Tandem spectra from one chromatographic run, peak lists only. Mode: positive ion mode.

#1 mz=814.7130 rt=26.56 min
S, 50-100%: [90.977,101.123,102.963,123.880,144.054,226.952,255.821,260.190,779.659,794.893]

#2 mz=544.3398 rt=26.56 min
S, 50-100%: [211.756]
M, 10-50%: [211.769]
W, 0-10%: [70.888,82.968,94.990,130.095,160.062,181.800,205.184,229.792,289.768,336.227,369.452]

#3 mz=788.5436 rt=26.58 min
S, 50-100%: [211.938]
M, 10-50%: [516.820,628.746]
W, 0-10%: [77.881,78.000,173.158,226.951,265.276,330.223,428.412,441.247,448.831,458.861,499.168,507.842,584.806,653.403,742.383]

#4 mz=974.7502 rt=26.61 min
S, 50-100%: [430.914]
M, 10-50%: [226.952,362.926,498.901,566.888,713.111]
W, 0-10%: [84.070,156.190,180.813,294.939,418.060,488.454,513.787,588.139,815.171]

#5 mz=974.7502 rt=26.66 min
S, 50-100%: [430.914]
M, 10-50%: [226.951,362.926,498.902,566.888,712.667]
W, 0-10%: [112.919,145.064,158.964,294.938,378.078,390.878,535.207,656.772,690.774,724.769]

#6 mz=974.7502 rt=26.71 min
S, 50-100%: [362.927,430.913]
M, 10-50%: [226.951,498.901,566.889]
W, 0-10%: [76.071,164.892,206.094,412.337,636.598,712.297,758.747,774.730]

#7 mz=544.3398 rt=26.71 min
S, 50-100%: [211.754,211.767]
W, 0-10%: [77.022,190.076]

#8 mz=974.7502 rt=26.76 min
S, 50-100%: [362.926,430.914]
M, 10-50%: [226.951,498.901,566.888]
W, 0-10%: [73.035,99.100,114.128,148.053,284.313,294.938,701.371,711.712,724.764,816.494,944.307]

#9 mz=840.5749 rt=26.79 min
S, 50-100%: [211.935,211.947]
M, 10-50%: [612.753]
W, 0-10%: [78.051,97.923,116.094,127.913,226.951,348.175,393.908,461.553,542.799]

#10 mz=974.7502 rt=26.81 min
S, 50-100%: [362.926,430.914]
M, 10-50%: [226.952,498.901,566.889]
W, 0-10%: [86.097,131.096,137.845,151.877,158.964,168.848,294.939,325.667,510.526,510.568,690.771,712.678,712.739]

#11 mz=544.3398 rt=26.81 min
S, 50-100%: [211.932,211.945]
W, 0-10%: [56.946,60.983,77.927,77.930,80.900,105.873,175.088,298.321,360.757,534.140]

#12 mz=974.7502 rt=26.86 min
S, 50-100%: [430.913]
M, 10-50%: [226.952,362.926,498.901,566.888]
W, 0-10%: [77.047,77.085,93.013,144.946,155.074,158.964,294.939,656.783,664.043,688.841,690.773,713.254,724.762]

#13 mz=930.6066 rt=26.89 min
S, 50-100%: [211.933,211.946]
M, 10-50%: [680.741,748.733]
W, 0-10%: [109.950,118.025,122.025,226.952,244.065,285.949,405.414,559.797,726.257,770.686,838.680]

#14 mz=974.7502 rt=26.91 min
S, 50-100%: [211.936,362.926,430.913]
M, 10-50%: [226.952,498.899,566.888]
W, 0-10%: [144.985,149.915,158.964,292.231,352.250,418.019,432.242,634.874,690.772,719.843,899.870,939.434]

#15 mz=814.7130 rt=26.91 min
S, 50-100%: [226.951]
M, 10-50%: [58.976,71.008,138.042,336.764,350.769,406.459]

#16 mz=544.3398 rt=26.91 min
S, 50-100%: [211.755,211.768]
W, 0-10%: [102.989,121.133,192.156,341.336,460.240]

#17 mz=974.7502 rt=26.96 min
S, 50-100%: [430.914]
M, 10-50%: [226.951,362.926,498.900,566.888]
W, 0-10%: [72.933,90.977,158.964,294.939,576.574,600.954,602.045,634.876,690.770,712.693,712.760,874.371]

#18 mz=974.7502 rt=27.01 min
S, 50-100%: [430.914]
M, 10-50%: [226.951,362.926,498.901,566.889]
W, 0-10%: [90.977,158.964,294.939,690.770,713.176]

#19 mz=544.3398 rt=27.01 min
S, 50-100%: [211.766]
M, 10-50%: [211.753]
W, 0-10%: [53.929,62.911,74.020,199.810]

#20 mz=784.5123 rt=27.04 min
S, 50-100%: [211.938]
M, 10-50%: [158.964,226.951]
W, 0-10%: [69.017,80.056,90.977,110.904,139.822,169.001,207.962,235.001]

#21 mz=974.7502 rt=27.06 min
S, 50-100%: [362.926,430.914]
M, 10-50%: [226.951,498.901,566.889]
W, 0-10%: [158.964,294.939,634.874,690.773,712.668]

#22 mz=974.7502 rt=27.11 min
S, 50-100%: [362.926,430.913]
M, 10-50%: [226.951,498.901,566.888]
W, 0-10%: [90.977,158.964,294.939,634.876,702.862,712.564]

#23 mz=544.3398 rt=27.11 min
S, 50-100%: [211.764]
M, 10-50%: [211.752]
W, 0-10%: [64.960,70.945,77.039,130.097,319.118]

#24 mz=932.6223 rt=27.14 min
S, 50-100%: [211.934,211.946]
M, 10-50%: [211.893,211.915,226.952]
W, 0-10%: [123.064,133.848,136.975,146.949,154.020]

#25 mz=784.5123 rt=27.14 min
S, 50-100%: [226.951]
M, 10-50%: [90.977,158.964,712.415]
W, 0-10%: [97.987,362.924,466.857,643.758]

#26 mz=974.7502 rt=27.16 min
S, 50-100%: [430.914]
M, 10-50%: [226.951,362.926,498.901,566.888]
W, 0-10%: [90.977,158.964,294.939,634.875,702.863,770.846]

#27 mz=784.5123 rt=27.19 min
S, 50-100%: [226.951]
M, 10-50%: [90.977,158.964]
W, 0-10%: [56.982,65.059,93.948,103.071,105.996,207.998,362.926,376.910,506.799,509.272,537.836,589.843,620.570,662.822,712.893]

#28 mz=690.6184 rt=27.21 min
S, 50-100%: [622.784]
M, 10-50%: [554.797]
W, 0-10%: [279.249,374.214,530.699]

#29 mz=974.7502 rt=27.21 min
S, 50-100%: [430.913]
M, 10-50%: [226.951,362.926,498.901,566.888,656.778,690.772,724.763]
W, 0-10%: [90.977,158.964,294.939,634.875,712.722,758.756]

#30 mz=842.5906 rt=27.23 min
S, 50-100%: [211.931,211.943]
M, 10-50%: [211.885,211.906]
W, 0-10%: [67.989,99.120,111.093,117.926,122.040,135.903,248.907,286.792,309.322,315.252,587.642]

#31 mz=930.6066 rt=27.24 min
S, 50-100%: [770.692]
M, 10-50%: [702.700,712.830,810.682,838.681]
W, 0-10%: [109.888,121.052,370.909,531.326,610.787,724.683,735.673,742.695,758.679]

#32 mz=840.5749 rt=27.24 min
S, 50-100%: [546.788]
M, 10-50%: [528.777,626.753,644.765]
W, 0-10%: [608.742,712.774]

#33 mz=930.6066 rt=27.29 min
S, 50-100%: [211.930,211.942]
M, 10-50%: [211.903,211.907,211.954]
W, 0-10%: [76.082,211.882,211.975,524.761,552.943,650.092,757.501,830.191]

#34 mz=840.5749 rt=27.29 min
S, 50-100%: [546.788]
M, 10-50%: [528.778,644.764]
W, 0-10%: [74.082,105.081,109.923,113.997,192.908,233.186,240.982,285.951,351.270,524.805,608.743,626.753,712.794]

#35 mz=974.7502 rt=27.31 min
S, 50-100%: [211.933,211.945]
M, 10-50%: [211.908,211.915]
W, 0-10%: [84.887,142.869,176.928,177.809,211.885,273.334,346.761,391.905,462.068,513.586,760.376,807.452]

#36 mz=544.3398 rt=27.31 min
S, 50-100%: [211.756,211.769]
W, 0-10%: [58.066,68.056,74.094,78.054,80.999,155.071,163.166,203.098,228.249,310.040,329.962,351.667]

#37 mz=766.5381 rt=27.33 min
S, 50-100%: [211.931,211.943]
M, 10-50%: [211.896,211.905,211.924]
W, 0-10%: [55.946,94.055,109.102,114.135,203.922,204.107,222.065,270.071,283.191,487.523,645.460,736.936]

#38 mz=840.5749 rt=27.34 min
S, 50-100%: [546.789]
M, 10-50%: [528.778,644.764,712.982]
W, 0-10%: [58.909,200.939,332.948,455.131,712.922,737.165,791.590]

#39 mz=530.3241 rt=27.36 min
S, 50-100%: [211.936,211.949]
W, 0-10%: [71.918,78.033,337.684,376.976,381.423,495.439]

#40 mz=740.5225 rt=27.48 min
S, 50-100%: [211.935]
M, 10-50%: [211.948]
W, 0-10%: [78.074,95.035,132.987,145.104,153.193,532.645,553.458]

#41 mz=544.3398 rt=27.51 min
S, 50-100%: [211.763]
M, 10-50%: [211.751]
W, 0-10%: [70.906,74.031,129.009,247.793,296.261,320.396,355.035]

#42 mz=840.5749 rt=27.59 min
S, 50-100%: [211.934]
M, 10-50%: [211.946,546.790]
W, 0-10%: [89.927,172.837,274.777,326.805,332.729,336.115,644.767]

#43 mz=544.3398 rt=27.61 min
S, 50-100%: [211.933,211.946]
W, 0-10%: [93.869,208.042,227.253,412.199]

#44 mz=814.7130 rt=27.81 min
S, 50-100%: [88.046,171.958,186.782,294.148,583.684,591.027,745.029]

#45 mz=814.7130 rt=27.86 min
S, 50-100%: [211.933]
M, 10-50%: [211.946]
W, 0-10%: [79.108,93.041,279.040,330.151,336.774,546.493,574.535,641.168]

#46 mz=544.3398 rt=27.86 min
S, 50-100%: [211.755,211.768]
W, 0-10%: [73.926,80.919,101.070,108.969,118.061,161.012,188.136,279.908,428.455,442.445,445.887,469.555]

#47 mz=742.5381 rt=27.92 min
S, 50-100%: [211.934,211.947]
M, 10-50%: [528.778,546.788]
W, 0-10%: [136.171,152.827,387.190,460.480,524.878,710.960]

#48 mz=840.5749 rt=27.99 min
S, 50-100%: [211.941]
M, 10-50%: [211.928,546.786]
W, 0-10%: [264.199]

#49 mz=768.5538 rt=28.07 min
S, 50-100%: [211.935]
M, 10-50%: [211.948,376.849,474.825]
W, 0-10%: [54.933,78.982,84.102,90.986,94.973,114.935,193.159,207.028,237.093,366.694,442.524,746.453,756.971]

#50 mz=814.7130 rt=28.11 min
S, 50-100%: [57.962,67.944,88.076,104.879,194.021,207.800,243.075,243.764,277.160,336.273,443.806,485.863,549.621,606.496,704.818]

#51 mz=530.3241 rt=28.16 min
S, 50-100%: [211.936,211.949]
M, 10-50%: [495.440]
W, 0-10%: [62.993,63.071,161.923,169.071,257.141,355.135,396.352,464.106]

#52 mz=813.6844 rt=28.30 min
S, 50-100%: [211.931,211.944]
W, 0-10%: [78.074,88.993,117.059,187.228,268.819,289.013,308.762,455.732,480.440,644.652]

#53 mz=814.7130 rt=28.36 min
S, 50-100%: [75.090,141.996,179.830,209.939,284.006,360.732,481.935,488.366,529.533,618.007,643.151,689.887,785.104]

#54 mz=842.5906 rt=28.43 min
S, 50-100%: [211.943]
M, 10-50%: [211.930]
W, 0-10%: [78.036,180.187,202.974,216.042,244.908,438.972,469.664,541.253,795.547]

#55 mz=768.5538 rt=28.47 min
S, 50-100%: [211.937]
M, 10-50%: [376.849,474.824]
W, 0-10%: [80.992,92.083,129.103,151.993,153.931,158.842,260.201,394.857,558.828,599.190]

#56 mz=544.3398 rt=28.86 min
S, 50-100%: [211.762]
M, 10-50%: [211.750]
W, 0-10%: [60.061,67.942,88.905,160.110,162.874,305.061,334.763,399.253,449.011]

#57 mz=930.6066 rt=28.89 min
S, 50-100%: [211.933,211.946]
W, 0-10%: [73.076,78.939,150.142,165.861,211.040,217.240,230.099,375.948,885.428]

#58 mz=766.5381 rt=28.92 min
S, 50-100%: [211.944]
M, 10-50%: [211.931]
W, 0-10%: [90.898,132.821,135.905,153.945,173.116,267.925,306.994,436.719,516.511,552.257,556.213,650.828,665.807]

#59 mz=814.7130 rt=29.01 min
S, 50-100%: [138.095,191.920,268.297,296.014,381.920,395.723,585.596]

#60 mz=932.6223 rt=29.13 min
S, 50-100%: [211.931,211.944]
W, 0-10%: [74.073,226.007,292.013,372.700,425.349,426.334,540.774,612.963,638.754,819.784,887.568]

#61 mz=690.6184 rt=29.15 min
S, 50-100%: [211.941]
M, 10-50%: [211.928]
W, 0-10%: [80.935,124.112,259.055,323.381,361.866,385.989]

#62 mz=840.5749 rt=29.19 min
S, 50-100%: [211.934]
M, 10-50%: [211.947]
W, 0-10%: [170.006,179.104,217.132,238.010,287.253,332.137,368.661,387.925,546.786,637.074]

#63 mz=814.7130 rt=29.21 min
S, 50-100%: [84.087,142.185,224.018,301.680,354.222,442.070,537.189,785.217]

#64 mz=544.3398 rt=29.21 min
S, 50-100%: [211.941]
M, 10-50%: [211.929]
W, 0-10%: [56.896,65.066,77.951,89.005,94.092,114.007,152.952,163.002,184.960,188.055,377.353,382.808]

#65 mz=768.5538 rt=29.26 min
S, 50-100%: [211.932,211.945]
M, 10-50%: [376.849,394.858,474.824]
W, 0-10%: [55.024,134.897,225.130,427.221,439.511,594.654,699.481]

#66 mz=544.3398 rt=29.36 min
S, 50-100%: [211.752,211.765]
W, 0-10%: [65.979,243.107,434.363,437.809]

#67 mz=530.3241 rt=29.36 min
S, 50-100%: [211.935]
M, 10-50%: [211.948]
W, 0-10%: [86.939,87.044,138.094,148.930,231.916,262.896,314.337,323.816,334.812,337.239,359.207,435.350]

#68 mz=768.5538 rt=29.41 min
S, 50-100%: [376.849,474.826]
M, 10-50%: [394.859,712.898]
W, 0-10%: [67.062,73.888,116.146,287.921,305.868,306.090,316.113,351.036,356.777,491.048,596.913,712.959]

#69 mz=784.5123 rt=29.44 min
S, 50-100%: [211.932]
M, 10-50%: [211.945,392.821]
W, 0-10%: [78.081,85.004,122.112,141.969,443.787,618.606,678.258]

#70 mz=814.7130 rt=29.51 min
S, 50-100%: [64.942,70.925,87.034,248.078,401.926,402.867,501.598,557.430,770.055]

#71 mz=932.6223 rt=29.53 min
S, 50-100%: [211.932,211.945]
M, 10-50%: [540.771]
W, 0-10%: [65.936,81.092,284.748,337.807,343.867,637.872,702.777,739.814,832.097]

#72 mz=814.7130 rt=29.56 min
S, 50-100%: [60.969,73.069,126.029,132.148,163.179,194.077,259.765,395.200,584.790,671.346,754.275]

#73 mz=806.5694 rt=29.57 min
S, 50-100%: [211.938]
M, 10-50%: [218.943,414.804]
W, 0-10%: [94.033,106.858,182.986,292.841,430.903,466.184,512.780,677.866]

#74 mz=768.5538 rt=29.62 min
S, 50-100%: [376.849]
M, 10-50%: [394.858,474.825,712.917]
W, 0-10%: [64.921,72.877,85.889,105.958,115.869,173.168,198.025,211.872,285.027,297.267,304.901,355.168,712.984,743.610]

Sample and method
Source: Saccharomyces cerevisiae
Mass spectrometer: Q Exactive
Sample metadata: method: LC-MS PRM, Q Exactive HF, C18 reverse phase; material: yeast lipid extract spiked with target lipid standards
Project: MetaboLights MTBLS1376 - GNPS LipidCreator workbench to probe the lipidomic landscape - Targeted lipidomics analysis of S. cerevisiae to determine true and false identification
MassIVE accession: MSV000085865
